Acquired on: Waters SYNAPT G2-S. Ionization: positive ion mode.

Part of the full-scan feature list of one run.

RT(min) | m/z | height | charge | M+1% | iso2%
0.12 | 366.272 | 2.8e3 | - | - | -
0.14 | 411.245 | 4.1e3 | - | - | -
0.24 | 553.370 | 3.4e4 | 1 | 32 | 20
0.24 | 955.701 | 3.6e3 | - | - | -
0.24 | 667.427 | 3.2e3 | - | - | -
0.24 | 747.489 | 2.5e3 | - | - | -
0.26 | 515.413 | 1.1e5 | 1 | 42 | 12
0.26 | 537.395 | 8.4e4 | 1 | 34 | 13
0.26 | 607.566 | 4.7e4 | 1 | 41 | 10
0.26 | 579.535 | 4.1e4 | 1 | 43 | 10
0.26 | 647.459 | 1.6e4 | 1 | 46 | -
0.26 | 532.439 | 1.4e4 | 1 | 46 | -
0.26 | 551.503 | 1.1e4 | 1 | 38 | -
0.26 | 663.454 | 7.3e3 | - | - | -
0.26 | 329.214 | 4.9e3 | - | - | -
0.26 | 619.527 | 4.6e3 | - | - | -
0.26 | 721.473 | 3.0e3 | - | - | -
0.33 | 365.210 | 5.6e3 | - | - | -
0.36 | 550.629 | 3.2e4 | 1 | 45 | -
0.36 | 522.597 | 1.8e4 | 1 | 43 | -
0.36 | 615.337 | 1.4e4 | 1 | 36 | 49
0.36 | 357.209 | 1.3e4 | - | - | -
0.36 | 310.155 | 1.3e4 | - | - | -
0.36 | 695.491 | 1.0e4 | - | - | -
0.36 | 356.191 | 1.0e4 | - | - | -
0.36 | 692.618 | 1.0e4 | 1 | 49 | -
0.36 | 694.633 | 9.3e3 | - | - | -
0.36 | 626.572 | 7.4e3 | - | - | -
0.36 | 652.587 | 6.0e3 | - | - | -
0.36 | 422.145 | 5.0e3 | - | - | -
0.36 | 315.162 | 4.8e3 | - | - | -
0.36 | 292.925 | 4.3e3 | - | - | -
0.38 | 459.241 | 4.5e5 | 1 | 26 | 20
0.38 | 246.863 | 2.3e5 | 1 | 8 | 14
0.38 | 113.964 | 1.8e5 | 1 | 5 | 3
0.38 | 127.980 | 1.5e5 | 1 | 7 | 9
0.38 | 97.970 | 1.2e5 | 1 | 4 | 5
0.38 | 393.136 | 1.1e5 | 1 | 23 | 11
0.38 | 141.959 | 1.0e5 | 1 | 7 | 6
0.38 | 380.225 | 8.4e4 | 1 | 25 | 12
